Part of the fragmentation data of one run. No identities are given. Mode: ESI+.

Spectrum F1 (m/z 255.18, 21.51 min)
mass/charge	RelativeIntensity %
94.9795	14
104.9342	7
109.0885	7
121.1016	5
123.1206	5
135.0981	8
137.0865	6
147.1775	8
149.0519	11
151.0632	100
161.0504	5
163.0495	4
165.1898	14
167.0057	6
183.0817	4
184.9752	15
195.0675	5
196.9551	7
198.0217	20
199.0550	23
203.1638	15
204.1293	6
205.1778	59
209.0744	11
213.0931	6
219.0509	16
227.0973	17
237.1569	53

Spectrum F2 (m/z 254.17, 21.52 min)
mass/charge	RelativeIntensity %
107.0156	6
116.9461	5
120.9954	5
130.0974	4
133.1249	4
133.9847	5
135.1548	6
147.1239	9
148.1424	15
150.0592	4
154.1038	4
163.1097	7
164.1419	17
169.0362	4
169.9935	4
178.0775	4
180.0897	7
182.0858	6
183.1142	5
184.1164	10
197.0595	97
198.0486	100
203.0730	18
204.1143	66
205.1045	31
208.0143	5
236.1202	32
237.0448	8

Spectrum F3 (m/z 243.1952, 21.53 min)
mass/charge	RelativeIntensity %
165.1039	3
169.1386	3
189.1225	9
197.1272	3
199.1010	2
201.1595	4
207.0823	71
215.2114	5
224.1916	4
225.0595	100
226.0465	5

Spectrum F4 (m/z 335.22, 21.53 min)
mass/charge	RelativeIntensity %
151.0746	5
187.1446	2
189.0799	3
204.8571	4
209.1460	3
215.0670	4
217.1617	2
219.2646	2
223.1422	2
233.1043	2
256.9965	3
259.1804	2
273.0913	5
277.0859	5
278.7804	3
287.3495	2
289.1051	9
290.2557	6
291.1622	4
299.1562	15
303.2755	3
305.1230	4
307.1198	8
317.1234	100
318.2006	3
326.2484	2

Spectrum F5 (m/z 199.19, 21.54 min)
mass/charge	RelativeIntensity %
69.0485	10
71.0653	4
74.0711	7
83.0846	19
83.8961	7
85.9753	6
93.9759	11
95.0309	5
95.9262	10
96.9221	12
98.0592	6
107.0840	7
108.0503	5
113.0459	4
121.9364	7
125.0442	8
129.1729	5
139.9705	6
142.0461	5
143.1532	13
153.0877	18
156.1249	4
157.0902	17
163.2134	4
171.0625	28
180.9184	100
181.9839	6
184.1791	8

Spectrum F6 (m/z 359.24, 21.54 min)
mass/charge	RelativeIntensity %
160.9438	3
197.1438	4
213.0383	4
215.0698	3
229.2502	3
231.0800	12
243.2307	3
261.1678	3
265.3235	4
272.0516	3
285.2575	10
286.7290	4
296.1739	4
297.2354	4
300.1440	4
301.2020	3
303.2745	4
305.1602	4
312.3862	3
313.1549	14
314.0650	13
315.3345	11
317.3796	5
323.1879	11
331.3043	7
340.3701	13
341.2149	100
342.1486	13

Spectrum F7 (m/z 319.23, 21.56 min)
mass/charge	RelativeIntensity %
151.0982	4
185.2307	3
201.1870	5
203.0089	3
213.2239	3
215.2288	3
217.1893	3
219.2041	7
227.2120	4
229.1716	6
231.0756	4
241.0656	3
243.1539	4
245.1947	3
251.0676	3
255.2030	5
259.2164	11
263.2193	5
273.1506	19
275.3011	9
276.1660	5
276.8827	6
283.1626	13
287.1578	7
290.9861	7
296.2263	3
301.1269	100
302.1912	7

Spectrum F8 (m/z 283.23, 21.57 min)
mass/charge	RelativeIntensity %
109.0296	3
113.1470	3
135.1261	2
151.0987	8
168.9844	4
179.0538	5
195.2207	2
196.9195	19
203.2476	3
215.1355	4
220.9890	3
222.1402	2
223.1840	4
226.0420	3
226.9008	5
233.0856	3
237.2227	7
239.1417	4
241.1311	11
247.0964	13
249.0669	3
251.2177	8
255.2597	4
256.2164	2
264.2087	3
265.0923	100
266.0859	10

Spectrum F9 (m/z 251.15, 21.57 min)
mass/charge	RelativeIntensity %
108.9552	7
120.9949	4
123.0520	4
135.0869	3
153.1002	9
161.1745	3
163.1114	8
167.0936	4
169.2027	3
177.0959	7
179.0080	13
181.1406	6
188.9918	6
191.0228	75
195.1157	14
200.0912	19
201.0680	16
204.2153	3
205.0935	70
209.1440	5
215.1886	6
217.2281	4
218.0708	7
222.2398	3
223.1439	8
231.7506	4
233.0061	100
234.0839	9

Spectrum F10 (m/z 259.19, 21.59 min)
mass/charge	RelativeIntensity %
111.0339	3
128.9269	37
146.9775	93
161.1756	4
171.1490	4
175.0658	7
177.1341	4
181.1112	3
187.1532	3
188.9950	3
197.0528	6
199.1064	9
200.1471	9
201.0792	9
202.1008	4
202.9442	5
213.0395	13
214.1813	5
215.0812	11
217.0917	10
217.9359	4
222.9784	10
227.1510	5
229.0354	5
231.0594	20
240.2684	9
241.0464	100
242.0445	12

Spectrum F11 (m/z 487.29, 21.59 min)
mass/charge	RelativeIntensity %
184.9962	7
281.0538	5
319.0702	5
320.2024	5
329.2325	7
334.2942	5
353.1961	6
359.2189	60
359.9232	13
368.9385	6
373.2645	7
390.0206	6
415.1527	12
423.2787	7
426.1663	4
427.0255	6
429.3435	6
431.3221	7
441.0835	19
443.3407	6
445.2225	5
449.2603	7
450.5334	8
451.2090	33
455.4373	6
456.1535	6
469.1821	100
469.7293	11

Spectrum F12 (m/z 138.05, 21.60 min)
mass/charge	RelativeIntensity %
68.9014	12
80.9611	11
95.0514	3
95.8745	100
109.0586	3
119.9506	50
121.0597	32

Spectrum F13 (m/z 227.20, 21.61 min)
mass/charge	RelativeIntensity %
66.9744	8
80.8895	13
83.0490	8
92.8669	13
94.9761	70
97.0558	8
106.9703	13
109.0189	78
113.0249	12
121.0061	37
123.1035	17
126.1671	10
127.0533	9
135.0626	63
149.0684	26
158.9648	6
163.1180	10
170.9790	10
172.9184	10
181.1395	28
182.1922	7
183.1139	11
185.0689	7
191.2129	89
199.1478	16
209.0146	100
210.1295	11
218.1499	11

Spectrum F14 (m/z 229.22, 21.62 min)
mass/charge	RelativeIntensity %
104.9897	3
111.0548	2
130.0297	33
136.9759	4
141.1064	2
146.9460	3
151.0111	15
156.1061	9
169.0909	5
173.1358	5
183.1791	3
186.0622	3
187.0420	5
188.1039	2
193.0063	6
197.1032	18
201.0257	6
211.0879	100

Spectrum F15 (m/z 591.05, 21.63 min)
mass/charge	RelativeIntensity %
228.1692	8
245.2185	11
301.1641	9
335.4023	12
366.8171	14
375.0704	19
391.3994	12
419.3427	24
451.0365	15
457.3224	17
463.0541	9
471.0597	12
474.2126	16
494.9632	12
502.0818	12
511.3095	8
519.4769	8
528.2042	15
532.8391	12
545.1469	40
547.0889	17
549.3021	12
555.2057	30
555.7421	10
556.4091	10
562.2384	13
572.0710	32
573.0355	100

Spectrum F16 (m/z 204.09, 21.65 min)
mass/charge	RelativeIntensity %
125.9696	67
132.9376	3
138.0718	11
144.0855	6
148.0873	4
162.1674	8
163.0793	3
167.9874	40
175.0981	2
175.9456	8
185.9622	100
186.9253	6
189.0745	5
195.0409	3

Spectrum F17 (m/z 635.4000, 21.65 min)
mass/charge	RelativeIntensity %
231.2048	6
239.0629	4
282.9796	4
379.3978	5
406.2014	8
417.3060	4
419.3152	9
459.3941	4
463.2212	100
471.3094	10
498.4202	7
519.1486	4
533.3213	13
553.5877	3
554.2840	6
556.0078	7
573.4689	6
577.1649	4
581.0796	9
589.1589	5
591.3501	9
598.0794	5
599.1865	5
607.1464	10
616.6324	5
617.2478	38
618.2269	15
626.2940	5

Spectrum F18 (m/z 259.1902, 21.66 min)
mass/charge	RelativeIntensity %
96.8540	3
129.0121	29
130.0237	21
134.9481	4
146.8710	78
148.0560	44
156.1368	7
185.0948	4
186.1036	4
195.9309	2
201.0819	7
201.9480	7
203.0456	3
203.9190	4
205.0885	3
214.0941	9
215.1354	7
216.1592	6
216.9461	6
218.1001	17
218.9030	13
228.2776	3
232.0467	12
233.1489	6
241.9725	100
243.1732	15
244.2645	5
245.0009	7

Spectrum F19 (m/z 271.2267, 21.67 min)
mass/charge	RelativeIntensity %
133.0711	2
135.0810	2
143.1439	2
144.9996	4
147.0975	3
149.0695	5
157.1287	2
165.0556	2
171.1632	2
175.2200	3
189.1013	3
196.9295	5
201.1537	4
211.0539	10
213.0953	4
215.1786	2
225.1218	9
226.1100	2
229.2791	3
235.0764	22
236.1650	2
239.1819	12
243.0377	9
253.0314	100
254.0546	16
254.7332	2
255.9912	3
257.1074	2

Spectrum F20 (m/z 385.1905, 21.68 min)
mass/charge	RelativeIntensity %
220.9380	2
241.2252	2
277.1845	37
312.9916	17
321.1880	2
322.2492	2
323.0157	2
324.1815	2
331.0930	16
339.1642	4
341.2201	4
342.3225	2
348.9769	98
353.0651	3
366.4137	2
367.0504	100
368.2287	3

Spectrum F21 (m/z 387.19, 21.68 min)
mass/charge	RelativeIntensity %
205.1230	2
221.0866	3
257.1855	4
277.1585	37
279.1586	5
287.3465	2
295.3329	4
296.2606	3
311.1129	3
313.1069	13
315.0489	3
324.2798	2
327.1782	7
331.1778	9
333.1158	12
341.3282	5
343.1643	7
350.9894	95
355.2896	4
359.1997	4
368.9518	100

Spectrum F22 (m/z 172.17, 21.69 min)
mass/charge	RelativeIntensity %
59.9530	2
89.0596	9
89.9561	5
112.0999	5
113.0028	3
116.0280	40
130.1136	100
130.9640	3
144.0386	6
153.9717	17
154.9568	4

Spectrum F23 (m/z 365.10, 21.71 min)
mass/charge	RelativeIntensity %
118.9832	46
134.9791	5
161.0655	13
162.1866	4
183.1884	5
185.1012	5
201.0725	32
218.9918	6
220.0172	30
238.0105	4
249.0799	4
250.9780	4
267.0325	4
275.0923	5
278.9700	4
301.2191	9
303.0651	5
306.2010	5
318.2388	6
319.0377	15
320.0497	5
321.1835	5
328.2491	8
329.2392	16
333.0208	4
346.1315	37
347.0356	100
347.9765	7

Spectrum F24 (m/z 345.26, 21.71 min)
mass/charge	RelativeIntensity %
189.1428	3
197.1390	5
217.1146	64
218.1014	8
233.2582	2
277.2465	3
291.1288	2
295.3566	4
299.0986	5
300.2090	3
301.1197	3
309.1544	94
313.2218	3
327.0662	100
328.1289	5

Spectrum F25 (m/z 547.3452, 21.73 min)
mass/charge	RelativeIntensity %
291.1967	1
332.1732	1
349.1584	1
360.3097	1
367.9768	1
375.2109	12
376.3206	2
401.2208	1
419.4232	1
420.2204	1
435.0963	1
446.3865	1
449.2095	1
453.2298	1
459.3259	1
484.1504	1
484.9477	1
487.4049	1
503.2773	1
504.2578	5
505.2506	2
511.1237	2
514.8916	1
528.3383	1
529.2189	8
530.1592	1
537.5869	1
547.3533	100

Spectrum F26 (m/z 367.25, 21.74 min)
mass/charge	RelativeIntensity %
161.1286	5
209.0355	3
225.2112	4
241.0995	3
246.8262	3
269.2357	6
277.3074	8
286.1112	7
291.2877	3
292.2663	3
297.3059	4
299.2615	3
303.3085	11
305.1211	4
307.1120	5
310.9732	3
313.0653	3
321.1984	19
322.1752	11
323.1637	5
329.2946	4
330.9748	34
332.2738	6
334.9752	10
339.1785	4
348.1851	13
349.1691	100
349.9593	25

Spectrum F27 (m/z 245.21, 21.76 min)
mass/charge	RelativeIntensity %
171.1401	2
184.1779	3
185.0109	7
199.1016	8
200.9409	3
203.0365	3
216.9757	8
227.1209	100
228.0744	3

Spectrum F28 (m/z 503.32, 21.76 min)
mass/charge	RelativeIntensity %
246.1219	4
291.2789	3
305.1777	2
312.2944	5
319.1791	3
331.3156	100
332.2708	8
332.8991	3
347.2137	3
357.8172	3
375.1397	18
396.4731	3
399.3266	6
400.3286	3
413.2589	3
415.3885	2
431.1450	4
439.1009	3
443.4871	3
445.1187	3
459.2374	16
460.5483	3
467.2618	7
468.1430	6
471.1297	6
475.1246	7
485.1370	61
486.1849	13

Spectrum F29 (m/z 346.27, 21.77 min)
mass/charge	RelativeIntensity %
197.9254	6
217.0560	3
218.0479	42
219.0692	5
264.2873	3
285.0802	2
292.1324	6
300.2685	3
302.1609	4
303.1174	3
310.2123	91
318.0782	3
319.0847	3
328.0831	100
329.1819	12

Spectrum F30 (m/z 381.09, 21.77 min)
mass/charge	RelativeIntensity %
159.1323	3
189.0371	4
199.2348	5
216.9768	3
218.9993	4
235.2763	17
253.2879	5
253.9363	5
279.0706	11
293.1627	3
299.3282	4
302.9534	3
305.1830	5
307.0508	8
309.1054	11
317.1299	6
323.1012	5
327.0736	3
335.2372	25
337.3401	7
339.2033	5
344.9263	14
349.2318	8
353.1810	4
362.2289	22
363.0907	100
363.7446	3
371.9146	4

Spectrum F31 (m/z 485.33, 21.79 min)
mass/charge	RelativeIntensity %
149.1819	2
278.0126	3
278.9849	2
283.3079	4
317.3899	3
346.9779	3
351.1510	3
356.6660	2
357.2563	21
358.2929	5
359.2996	2
369.4503	6
372.9269	3
400.2967	2
403.9995	4
407.1872	5
409.2050	2
415.4061	4
421.7247	3
423.2547	5
425.2081	5
431.1976	7
441.1427	4
449.2192	27
454.6987	3
467.0884	100
467.8794	5
468.4539	7

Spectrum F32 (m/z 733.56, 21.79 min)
mass/charge	RelativeIntensity %
357.2756	10
385.1646	14
387.2852	13
404.3332	14
404.9612	8
417.0731	15
463.1168	13
481.3391	19
487.2132	11
505.3924	37
509.8875	25
523.1666	20
554.2205	11
578.2809	21
605.0668	31
640.0527	11
645.4149	11
647.9170	25
653.1562	30
665.0091	46
669.1773	18
678.0369	23
679.8760	15
687.4805	23
697.2460	15
698.0353	8
715.1055	100
715.6302	51

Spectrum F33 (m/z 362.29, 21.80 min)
mass/charge	RelativeIntensity %
187.8949	4
205.1374	4
207.2350	6
264.2435	4
273.1522	5
277.2360	4
286.3288	4
287.8732	4
290.3365	5
299.2627	3
302.1385	3
303.1983	3
304.2264	3
315.9873	9
317.1291	14
318.2950	3
320.1571	8
321.2773	3
322.0097	4
330.1406	4
331.3890	4
332.3968	3
334.3787	5
335.2207	6
343.3509	4
344.1924	100
345.0634	55
347.9442	9

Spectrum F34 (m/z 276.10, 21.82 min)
mass/charge	RelativeIntensity %
94.0100	4
108.9809	3
116.0384	3
121.9650	5
143.1797	3
168.1176	4
175.1904	4
178.1005	4
192.1129	4
197.1681	3
202.1765	6
204.1718	3
215.9644	8
217.1731	7
219.1549	3
220.1060	13
222.2240	3
230.1451	10
231.1919	7
232.1256	5
233.2256	3
234.0507	4
245.0322	4
246.2553	3
248.0822	7
257.2531	8
258.1017	100
259.1534	15

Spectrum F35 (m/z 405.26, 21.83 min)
mass/charge	RelativeIntensity %
205.1457	3
221.1456	3
243.1048	2
258.8646	2
261.0997	9
265.1126	3
271.0745	5
277.8080	3
286.0754	3
289.3039	3
307.2175	5
329.3473	6
331.3969	2
333.2484	3
341.1537	3
344.9849	7
345.9655	3
359.2101	5
360.2874	12
362.2785	3
369.1276	11
373.0501	5
376.9117	3
387.0975	100
388.2748	5

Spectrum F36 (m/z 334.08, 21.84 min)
mass/charge	RelativeIntensity %
174.0521	6
181.1546	6
196.1660	6
213.2269	8
233.0501	6
251.1766	6
270.1835	7
271.1811	12
272.1960	19
275.0875	8
287.0768	15
288.1545	20
288.8707	19
289.9134	9
291.0320	6
296.2652	9
297.1213	8
298.2008	7
305.0938	7
306.0880	16
315.1071	59
316.1611	100
317.0095	23

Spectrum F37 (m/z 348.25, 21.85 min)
mass/charge	RelativeIntensity %
129.0420	4
147.1630	2
174.0555	11
174.9868	4
197.1424	2
202.0636	2
205.9383	2
215.1472	2
220.2019	5
221.1801	6
247.2199	2
258.2013	2
262.1073	3
273.0933	3
280.2065	2
289.1613	4
302.1076	3
303.0013	4
304.2449	2
312.0865	7
329.1568	15
330.1998	100
330.9780	11

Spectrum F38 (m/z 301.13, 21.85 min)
mass/charge	RelativeIntensity %
159.1873	4
163.1581	8
171.0554	4
173.0912	14
178.9799	4
191.1886	5
193.1039	6
199.0752	8
201.1519	32
202.1307	15
203.0546	7
204.9278	5
217.2503	4
219.0685	11
227.1891	4
241.2269	13
243.1587	4
245.0084	5
255.1745	23
256.2337	6
258.1945	6
259.1433	4
265.1774	17
272.0489	4
273.1451	8
282.1546	15
283.1334	100
284.1020	9

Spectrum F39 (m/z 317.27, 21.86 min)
mass/charge	RelativeIntensity %
149.0571	4
175.0541	5
185.1739	3
188.1793	2
189.1815	9
195.1132	2
199.1366	4
201.0335	5
211.2574	3
214.9685	5
219.2091	2
229.0838	4
235.2482	4
238.9483	4
244.0839	2
247.1489	4
253.0655	6
255.1968	3
261.0004	3
271.1458	30
271.9455	2
273.1570	6
275.1771	5
281.1718	11
285.1028	3
289.1460	9
299.1277	100
300.1277	7

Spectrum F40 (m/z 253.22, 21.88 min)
mass/charge	RelativeIntensity %
125.0310	6
143.0324	3
147.1239	3
154.9884	3
156.8913	2
169.0636	6
178.9738	4
182.9315	6
193.0717	4
197.0659	18
203.1918	14
204.1481	3
206.9830	3
211.2239	2
217.0931	15
225.1067	5
235.1546	100

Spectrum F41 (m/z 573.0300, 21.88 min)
mass/charge	RelativeIntensity %
264.9618	12
271.1713	11
310.0562	9
318.3210	12
321.1410	14
323.0586	9
335.0916	18
410.2361	10
427.3308	38
430.3195	12
444.2206	10
447.2168	11
449.1057	12
483.2493	12
509.3124	10
510.1721	20
512.7010	11
519.2071	19
522.9172	9
528.2827	16
529.3920	10
536.1587	18
537.2385	16
540.9072	15
545.2260	13
554.2823	72
555.1111	100
555.8644	15

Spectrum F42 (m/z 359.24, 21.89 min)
mass/charge	RelativeIntensity %
149.0409	3
166.8788	4
191.0747	4
213.2224	5
217.0402	3
227.2409	3
231.0974	14
243.0314	6
255.2298	5
281.2467	4
295.2855	4
297.0180	4
299.0912	5
300.2096	6
301.1323	6
303.0379	7
305.1015	3
313.1716	7
314.2327	4
315.0819	9
317.2419	4
323.1364	9
323.9002	3
327.0017	4
331.2257	12
340.3415	10
341.1479	100
342.1546	18

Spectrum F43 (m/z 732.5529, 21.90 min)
mass/charge	RelativeIntensity %
299.2510	8
310.3161	20
390.2822	9
403.9034	18
413.8511	12
440.1294	5
496.5932	13
523.6731	10
568.9556	6
570.4901	11
580.5314	10
605.5354	11
613.3703	28
645.0291	4
657.3184	9
658.5269	6
670.2023	9
670.7568	9
671.2839	3
674.6660	6
679.6635	7
687.0327	5
688.4198	18
692.3490	16
696.2341	17
713.3601	6
714.3337	100
715.1698	19

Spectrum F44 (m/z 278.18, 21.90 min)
mass/charge	RelativeIntensity %
156.0440	2
165.9004	2
174.1647	23
219.1978	11
220.9805	29
222.0082	100
232.1575	5
234.2518	3
236.0226	7
242.1525	2
260.0712	23

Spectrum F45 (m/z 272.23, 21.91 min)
mass/charge	RelativeIntensity %
98.9904	3
120.1133	2
136.0968	5
151.9982	3
159.1805	3
172.9049	4
195.8419	3
198.0988	5
212.2320	18
213.2047	6
214.2463	10
215.0754	9
215.9240	3
217.0446	2
226.0954	8
227.2649	6
228.1008	3
228.9611	18
230.1895	27
231.0592	4
236.1931	5
240.1425	15
241.0107	6
244.0632	23
251.3020	8
254.1279	100
255.1775	36
257.1360	4

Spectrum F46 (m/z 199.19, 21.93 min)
mass/charge	RelativeIntensity %
69.9831	10
80.8926	12
82.0032	5
83.0695	14
84.1142	16
86.9807	6
94.9950	8
96.1134	6
96.9025	11
98.0771	15
108.0020	6
109.9910	15
111.0346	12
115.1286	8
121.0899	8
121.8887	10
124.9969	11
128.9242	10
136.0124	10
138.9794	39
143.0575	27
152.8860	22
157.0471	33
162.9396	15
170.1245	8
171.0616	63
181.0502	100
181.9653	17

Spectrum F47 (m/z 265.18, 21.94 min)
mass/charge	RelativeIntensity %
181.0065	13
182.0359	100
195.0791	3
205.0783	2
209.1317	3
219.1425	4
223.1396	3
237.1391	4
247.1217	21
247.9678	3

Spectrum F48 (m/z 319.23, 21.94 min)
mass/charge	RelativeIntensity %
157.9776	3
165.9119	2
193.0949	3
201.0541	3
203.2090	2
209.1868	3
212.8939	4
215.0486	4
222.9672	3
233.2260	5
245.1027	3
247.0872	2
259.1291	5
261.1534	8
263.1837	5
265.1030	2
273.0745	18
274.0475	4
275.1764	4
276.1675	2
283.2347	5
287.0457	3
291.1624	8
292.2301	3
301.1414	100
301.9085	3

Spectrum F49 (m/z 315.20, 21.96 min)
mass/charge	RelativeIntensity %
147.1867	2
186.9950	100
199.1198	2
213.0368	4
227.1949	6
241.0462	4
243.2373	2
251.1329	2
255.1564	4
257.2317	2
269.0997	18
270.2051	15
273.2456	4
279.0701	11
287.0671	5
297.1485	68
315.2042	8

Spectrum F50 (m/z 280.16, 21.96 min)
mass/charge	RelativeIntensity %
113.0954	3
148.9882	34
149.9308	33
166.9871	100
167.9215	86
175.1406	2
224.0708	2
234.1032	4
236.2517	2
252.0486	3
261.0735	2
262.0196	17
263.1773	9

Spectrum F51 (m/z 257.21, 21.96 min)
mass/charge	RelativeIntensity %
114.0146	2
126.0970	2
135.0058	3
149.1567	5
167.1117	2
170.9441	2
173.0565	3
187.1022	7
195.1952	2
197.0874	13
198.1133	6
199.0622	9
201.0369	8
203.0359	3
212.0671	3
213.1153	5
214.2116	2
215.1164	8
216.0106	7
219.2726	2
221.1839	24
225.1278	4
229.1865	21
238.0984	5
239.0477	100
240.2470	10
242.0875	4

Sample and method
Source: Ircinia campana
Mass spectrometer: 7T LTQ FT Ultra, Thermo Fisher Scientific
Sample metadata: material: seawater dissolved organic matter extract; setting: near-shore hard bottom reef; method: reverse phase LC, positive ESI, FT-ICR; treatment: exhalent seawater
Study: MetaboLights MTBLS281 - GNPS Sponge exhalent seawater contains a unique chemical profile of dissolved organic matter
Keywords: Coral reef sea water
Repository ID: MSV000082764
